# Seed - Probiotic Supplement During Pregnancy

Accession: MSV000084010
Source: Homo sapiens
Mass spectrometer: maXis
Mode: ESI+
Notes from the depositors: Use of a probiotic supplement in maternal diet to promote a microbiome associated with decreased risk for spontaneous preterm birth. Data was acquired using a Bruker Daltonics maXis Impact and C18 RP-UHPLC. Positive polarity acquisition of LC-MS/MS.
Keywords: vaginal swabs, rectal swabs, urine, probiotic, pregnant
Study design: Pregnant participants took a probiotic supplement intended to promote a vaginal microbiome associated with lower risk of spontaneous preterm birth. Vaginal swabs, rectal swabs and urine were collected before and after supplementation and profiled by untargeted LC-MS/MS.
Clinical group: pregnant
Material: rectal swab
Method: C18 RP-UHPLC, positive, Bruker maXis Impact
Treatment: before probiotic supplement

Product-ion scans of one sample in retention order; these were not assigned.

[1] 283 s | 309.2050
121.0996 114
123.0768 63
179.1560 61
180.1647 71
193.1712 72
263.2502 188
269.1071 55
289.2453 60
290.2332 71
291.2446 999
292.2484 291
307.1795 58
307.2368 110
309.2059 477

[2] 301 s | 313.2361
105.0326 420
107.0848 46
109.1012 58
119.0818 66
135.1191 51
141.1269 121
149.0592 999
149.0957 69
161.1304 48
277.2165 53
313.2317 51

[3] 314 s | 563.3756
151.0737 17
165.0865 17
187.1482 16
194.1254 16
233.0776 17
261.1089 19
337.1010 25
560.3333 20
561.3398 119
563.3752 999

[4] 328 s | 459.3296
107.0832 40
121.1002 33
151.1137 35
158.0997 32
233.0745 35
259.1303 35
367.1782 48
445.3400 36
457.2594 54
457.3088 188
459.3299 999

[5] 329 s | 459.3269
149.0565 58
233.0780 72
249.1467 46
290.2080 43
443.3282 50
457.2573 76
457.3114 119
459.3283 999

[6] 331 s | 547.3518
97.1006 163
125.0948 487
171.0997 414
193.1156 119
199.1307 116
233.0772 191
261.1100 194
307.0941 644
337.1055 999
338.0949 166
359.2445 148
369.2291 128
374.2294 112
387.2393 264
388.2429 189
431.2825 150
449.2668 152
545.2388 166
545.3145 510
545.3558 856

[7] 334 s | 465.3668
147.1154 31
175.1058 27
251.1231 22
293.1423 22
309.1686 21
363.1302 24
399.1575 49
447.3563 146
448.3586 39
462.3373 22
463.2555 59
463.3057 49
463.3581 71
465.3673 999

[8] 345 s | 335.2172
125.0923 43
147.1150 43
149.0564 60
195.0642 65
195.0972 72
211.0641 67
247.0942 54
294.2453 45
295.2454 56
335.2155 999

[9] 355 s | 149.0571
77.0367 248
95.0471 62
105.0315 999
106.0349 88
149.0573 207

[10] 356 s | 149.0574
77.0368 284
95.0469 60
105.0314 999
106.0348 79
149.0572 160

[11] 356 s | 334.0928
77.0369 28
105.0312 776
106.0350 68
149.0573 999
150.0611 106
160.9886 385
161.9919 32
178.9987 290
180.0023 21
197.0093 213
215.0200 99
249.0407 50
267.0506 41

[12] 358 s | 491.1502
105.0312 710
106.0348 57
149.0572 999
150.0606 114
160.9884 168
178.9988 120
197.0094 100
215.0196 50
249.0408 119
267.0517 110
273.0736 26
285.0607 60
327.0525 29
334.0927 981
335.0956 89
336.0902 25
345.0610 48
353.0672 40
371.0776 241
372.0807 44
389.0869 77
475.1031 571
476.1062 165
477.1091 33

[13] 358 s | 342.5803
77.0383 26
81.0307 29
105.0311 999
106.0344 53
132.9701 34
149.0569 568
150.0617 62
160.9903 28
163.0695 24
164.9604 29
176.9966 20
182.9699 25
194.9698 80
195.0075 36
195.9375 23
196.9484 31
204.9644 33
212.9812 91
218.9926 23
220.9861 64
238.9957 119
265.0107 87
283.0222 41
340.2477 22

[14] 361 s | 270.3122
85.0990 7
102.1257 25
114.1240 6
184.2021 26
186.2185 297
187.2215 47
270.3127 999

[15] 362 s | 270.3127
85.0991 10
102.1250 29
105.0308 8
184.2032 29
186.2188 301
187.2226 33
270.3122 999

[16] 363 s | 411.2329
133.0633 193
149.0554 36
411.2317 999

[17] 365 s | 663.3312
227.1290 33
229.0697 42
233.0748 106
247.0845 42
261.0974 30
291.2307 31
327.2528 32
337.1004 999
337.2354 47
338.1023 88
339.1034 43
339.2466 66
347.1013 44
349.1974 95
350.1951 32
351.2124 49
353.0906 44
353.1905 36
355.2121 58
367.1778 35
369.1915 42
373.2207 95
437.2051 37
475.2304 76
476.2311 47
660.3704 45
661.3898 81
663.3369 326

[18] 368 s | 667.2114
136.9195 75
145.0990 33
154.9277 61
172.9433 39
177.9439 75
195.9552 100
225.0686 24
233.0743 150
333.1962 24
337.1003 999
338.1033 264
339.1039 28
351.2104 59
353.0963 26
355.1068 26
355.2098 52
357.1320 29
369.1884 23
373.2206 94
547.2714 105
548.2745 41
565.2865 51
583.2899 95
584.2886 29
664.4117 77
664.9177 24
665.3329 47
665.3837 71

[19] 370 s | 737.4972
107.0837 15
227.1265 22
241.1585 13
296.1378 12
333.1959 14
674.2992 19
675.2880 17
734.3057 42
734.3659 12
734.4443 16
735.3246 34
735.4241 16
735.4902 40
737.4982 999

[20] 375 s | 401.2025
99.0398 31
105.0335 34
109.0982 30
115.9567 51
178.9993 38
271.0711 55
289.0740 54
311.1937 39
329.1898 34
345.1409 340
346.1479 64
359.1437 36
401.2022 999

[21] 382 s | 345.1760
105.0313 262
106.0362 55
158.9837 69
163.0734 143
215.0415 89
233.0542 69
289.1131 475
345.1750 999

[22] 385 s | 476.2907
89.0569 51
187.1424 25
195.1040 36
205.1163 26
457.3376 27
473.2820 67
473.7826 46
474.3044 35
476.2907 999

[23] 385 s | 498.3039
81.0674 39
97.0979 33
104.1048 33
133.0802 61
184.0691 72
325.2720 38
432.2645 36
475.1899 39
495.2990 91
495.7950 54
496.3353 51
498.3029 999

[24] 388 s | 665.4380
209.1142 22
321.2287 17
337.1003 45
338.1023 25
365.1295 51
366.1391 22
371.1565 101
372.1686 17
661.8922 19
662.3960 44
663.4255 90
665.4380 999

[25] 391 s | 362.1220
77.0361 23
105.0304 999
106.0349 70
160.9872 163
163.0720 486
164.0750 44
178.9973 145
180.0036 21
197.0084 104
215.0173 40
243.0918 22

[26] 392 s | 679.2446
327.1838 21
335.2126 32
337.0998 999
338.1026 205
339.1060 35
365.1310 584
366.1341 137
676.3938 34
676.8971 24
677.3960 24

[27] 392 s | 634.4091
108.0763 26
124.0706 44
142.0828 414
143.0855 63
154.0827 999
155.0877 38
163.0730 23
172.0941 160
309.1628 29
310.2679 29
327.1803 27
337.0976 118
338.1053 35
365.1303 594
366.1379 57
371.1566 51
424.3391 113
436.3373 96
437.3412 49
454.3457 498
455.3500 139
529.9632 22
613.3524 28
631.3727 86
631.4316 45
632.3212 25
632.3787 114
632.8642 67

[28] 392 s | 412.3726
81.0626 34
85.0623 64
102.0889 230
105.0307 39
109.0984 43
123.1130 34
255.2276 723
256.2289 104
257.2323 47
272.2509 144
312.2841 999
313.2878 184
314.2923 42
356.3110 64
371.1572 658
372.1581 98
412.3725 452

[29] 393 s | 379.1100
105.0307 650
106.0347 49
163.0717 999
164.0746 140
379.1112 41

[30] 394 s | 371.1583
91.0509 57
97.0955 57
105.0296 44
121.0988 54
147.1127 47
371.1577 999
